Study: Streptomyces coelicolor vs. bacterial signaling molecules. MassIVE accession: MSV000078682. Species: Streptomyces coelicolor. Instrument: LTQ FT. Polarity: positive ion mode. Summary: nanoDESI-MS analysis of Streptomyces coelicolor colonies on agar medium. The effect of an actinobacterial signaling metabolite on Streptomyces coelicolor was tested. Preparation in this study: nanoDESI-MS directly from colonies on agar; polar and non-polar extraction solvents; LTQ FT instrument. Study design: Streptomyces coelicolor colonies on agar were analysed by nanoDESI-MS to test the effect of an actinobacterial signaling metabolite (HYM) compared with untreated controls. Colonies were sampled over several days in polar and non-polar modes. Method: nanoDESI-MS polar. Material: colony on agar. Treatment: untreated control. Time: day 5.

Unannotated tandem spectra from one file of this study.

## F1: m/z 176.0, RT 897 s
Vs [>50%]: [156.9, 157.9]
S [20-50%]: [59.8, 115.9, 130.0, 158.9]
W [<5%]: [111.9, 114.0, 117.0, 129.0, 131.0, 132.0, 133.0, 147.0, 147.9]

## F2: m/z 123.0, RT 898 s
Vs [>50%]: [81.8, 94.8]
M [5-20%]: [80.8, 93.9, 99.8]
W [<5%]: [79.9, 82.8, 95.9, 103.9, 104.9, 105.9, 106.9]

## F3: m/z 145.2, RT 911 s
Vs [>50%]: [103.8, 117.8]
S [20-50%]: [97.9, 102.9, 116.9, 126.9]
M [5-20%]: [96.9, 98.9, 101.9, 121.8, 126.0, 128.0]
W [<5%]: [71.8, 83.8, 84.9, 101.0, 113.9, 115.9, 132.8]

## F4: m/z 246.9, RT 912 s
Vs [>50%]: [219.0, 228.0, 229.1]
S [20-50%]: [186.0, 202.1, 218.0]
M [5-20%]: [129.0, 132.9, 148.1, 156.0, 157.1, 163.0, 176.1, 187.0, 189.0, 190.2, 191.1, 200.1, 201.0, 203.1, 203.9, 204.9, 211.1, 217.1, 220.1, 230.1, 231.1, 236.9]

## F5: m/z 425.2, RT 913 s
Vs [>50%]: [237.0, 406.3, 407.2]
S [20-50%]: [265.0, 266.1, 310.1, 365.1, 392.2, 408.2]
M [5-20%]: [201.0, 238.1, 282.1, 311.1, 334.0, 357.2, 364.2, 366.1, 378.1, 379.3, 380.2, 381.1, 382.3, 393.2, 394.3, 409.2, 410.3, 414.6, 415.3]

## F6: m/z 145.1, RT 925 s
Vs [>50%]: [102.8, 103.8]
S [20-50%]: [97.9, 116.9, 117.9, 126.9]
M [5-20%]: [71.9, 83.8, 84.8, 96.9, 98.9, 101.9, 115.8, 121.9, 126.0, 127.9]
W [<5%]: [68.9, 87.9, 101.0, 113.8, 123.5, 132.3]

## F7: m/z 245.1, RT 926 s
Vs [>50%]: [217.0, 227.0]
S [20-50%]: [147.0, 181.1, 226.0, 228.0]
M [5-20%]: [119.9, 128.9, 148.0, 185.0, 198.1, 199.0, 202.1, 203.0, 216.1, 218.0]
W [<5%]: [86.0, 112.0, 129.8, 155.9, 184.0, 190.2, 200.0, 204.0, 209.1, 214.2, 229.1, 235.9]

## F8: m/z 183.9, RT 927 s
Vs [>50%]: [109.0, 154.9, 165.0, 165.9]
S [20-50%]: [69.9, 98.8, 136.9, 137.9, 142.9, 153.9, 156.0, 167.0, 174.0, 174.5]
M [5-20%]: [66.8, 70.8, 80.9, 82.7, 83.8, 85.0, 95.0, 95.9, 122.9, 126.9, 138.9, 142.0, 146.9, 171.4]

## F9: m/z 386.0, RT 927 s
Vs [>50%]: [368.1]
S [20-50%]: [367.1, 375.9]
M [5-20%]: [130.0, 201.1, 215.3, 249.1, 267.2, 270.1, 287.0, 324.9, 341.0, 342.2, 343.1, 369.2, 376.8]
W [<5%]: [175.1, 268.1, 272.1, 286.1, 288.1, 294.8, 315.3, 326.1, 340.1, 349.3, 362.5, 370.2]

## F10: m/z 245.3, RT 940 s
Vs [>50%]: [217.0, 227.0]
S [20-50%]: [119.9, 146.9, 181.0, 185.0, 226.0, 228.0]
M [5-20%]: [129.0, 147.9, 198.1, 199.0, 202.1, 202.9, 209.0]
W [<5%]: [86.0, 130.0, 155.8, 170.9, 184.1, 186.0, 199.9, 204.0, 216.0, 218.1, 229.2, 235.4, 236.0]

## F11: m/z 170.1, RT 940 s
Vs [>50%]: [150.9, 151.9]
M [5-20%]: [69.9, 95.0, 140.9, 141.9, 152.9]
W [<5%]: [84.8, 98.9, 113.0, 123.0, 124.0, 124.9, 153.9]

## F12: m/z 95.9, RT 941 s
Vs [>50%]: [66.9, 76.8]
S [20-50%]: [67.8, 83.3]
M [5-20%]: [52.9, 53.9, 54.9, 74.3, 77.8, 78.8]
W [<5%]: [80.9, 84.1]

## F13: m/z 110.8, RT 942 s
Vs [>50%]: [82.8, 92.8]
M [5-20%]: [68.9, 78.9, 81.9, 93.9]
W [<5%]: [67.9, 83.9]

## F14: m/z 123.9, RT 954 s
Vs [>50%]: [81.8, 94.8]
S [20-50%]: [82.8]
M [5-20%]: [80.9, 95.9, 99.8, 100.8]
W [<5%]: [106.0]

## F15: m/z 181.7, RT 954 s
Vs [>50%]: [164.9]
S [20-50%]: [135.9]
M [5-20%]: [118.9, 124.9, 139.9, 153.0, 153.9, 163.0, 163.9]
W [<5%]: [69.8, 136.9, 140.9]

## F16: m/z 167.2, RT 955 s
Vs [>50%]: [119.9]
M [5-20%]: [97.9, 120.9, 125.8, 137.9, 148.9]
W [<5%]: [109.9, 124.9, 139.0, 139.9, 147.9, 149.9]

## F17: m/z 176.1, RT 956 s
Vs [>50%]: [157.0, 157.9]
S [20-50%]: [59.8, 115.9, 130.0, 158.9]
W [<5%]: [112.0, 113.9, 129.0, 130.9, 147.0, 148.0]

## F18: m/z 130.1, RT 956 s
Vs [>50%]: [69.8]
S [20-50%]: [59.9, 111.8]
M [5-20%]: [70.9, 71.8, 84.0, 87.8]
W [<5%]: [112.8]

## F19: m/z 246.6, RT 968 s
Vs [>50%]: [228.0, 229.0]
S [20-50%]: [128.9, 185.9, 202.0, 218.0, 219.0]
M [5-20%]: [120.0, 121.0, 132.9, 147.0, 148.0, 156.0, 175.0, 180.0, 182.1, 188.8, 190.1, 200.1, 201.0, 203.1, 204.0, 205.0, 216.0, 217.0, 222.8, 236.6, 237.3]

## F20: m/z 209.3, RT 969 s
Vs [>50%]: [124.9, 181.0, 189.9]
S [20-50%]: [83.9, 152.9, 164.0, 190.9, 192.0]
M [5-20%]: [69.9, 107.9, 110.1, 111.9, 136.0, 137.9, 152.0, 162.0, 163.0, 165.9, 167.0, 179.1, 180.0, 188.5, 199.8]
W [<5%]: [165.0, 182.0, 185.0, 196.5, 199.0]

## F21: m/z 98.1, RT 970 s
Vs [>50%]: [55.8, 67.8]
S [20-50%]: [56.7, 68.9, 69.8]
M [5-20%]: [54.8, 79.8]
W [<5%]: [78.9, 81.0]

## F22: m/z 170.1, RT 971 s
Vs [>50%]: [151.9]
S [20-50%]: [150.9]
M [5-20%]: [69.8, 141.0, 141.9, 152.9]
W [<5%]: [94.9, 112.9, 122.9, 123.9, 124.9, 128.9]

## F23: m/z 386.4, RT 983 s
Vs [>50%]: [368.2]
S [20-50%]: [367.1]
M [5-20%]: [249.1, 253.1, 267.1, 270.2, 287.1, 340.2, 341.0, 342.1, 369.2, 376.3, 376.9]
W [<5%]: [129.1, 130.1, 175.1, 201.1, 215.0, 239.1, 268.1, 286.1, 288.1, 325.0, 326.1, 339.2, 343.2, 350.2, 377.7]

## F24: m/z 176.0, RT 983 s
Vs [>50%]: [59.8, 157.0, 158.0]
S [20-50%]: [115.9, 130.0, 158.9]
W [<5%]: [112.0, 113.9, 116.9, 131.0, 132.9, 146.9, 147.9]

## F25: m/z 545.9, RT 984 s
Vs [>50%]: [526.3, 527.2, 528.3]
S [20-50%]: [427.2]
M [5-20%]: [303.2, 319.3, 345.3, 361.2, 365.1, 381.2, 385.4, 398.0, 399.0, 414.1, 416.3, 417.1, 429.2, 430.2, 449.2, 484.2, 485.1, 500.3, 501.2, 502.2, 509.1, 529.3, 535.3, 536.1]

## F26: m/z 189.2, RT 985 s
Vs [>50%]: [145.9]
M [5-20%]: [143.9, 146.9, 169.9, 171.0]
W [<5%]: [123.8, 128.9, 142.9, 159.9, 171.9]

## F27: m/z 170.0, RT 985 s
Vs [>50%]: [141.8]
S [20-50%]: [143.0]
M [5-20%]: [109.8, 114.0, 124.0, 128.9, 139.9, 152.0]
W [<5%]: [69.9, 95.9, 124.9, 141.2, 153.3]

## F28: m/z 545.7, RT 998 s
Vs [>50%]: [526.2, 527.1, 528.2]
S [20-50%]: [427.2]
M [5-20%]: [303.2, 345.2, 365.1, 398.1, 399.0, 400.0, 416.1, 429.2, 430.3, 484.2, 485.3, 499.3, 500.2, 500.8, 501.5, 502.3, 508.3, 509.3, 514.0, 522.3, 524.1, 529.2, 535.3, 536.1]

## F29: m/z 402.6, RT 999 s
Vs [>50%]: [383.2, 384.2, 392.7]
S [20-50%]: [385.2]
M [5-20%]: [175.1, 201.2, 241.0, 270.2, 286.1, 287.0, 288.2, 302.1, 338.1, 341.2, 342.3, 343.1, 356.2, 357.2, 358.2, 365.2, 366.2, 372.1, 374.3, 379.7, 386.2, 389.3, 393.5]
W [<5%]: [328.2]

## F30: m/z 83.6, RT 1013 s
Vs [>50%]: [54.8, 55.8]
S [20-50%]: [66.9]
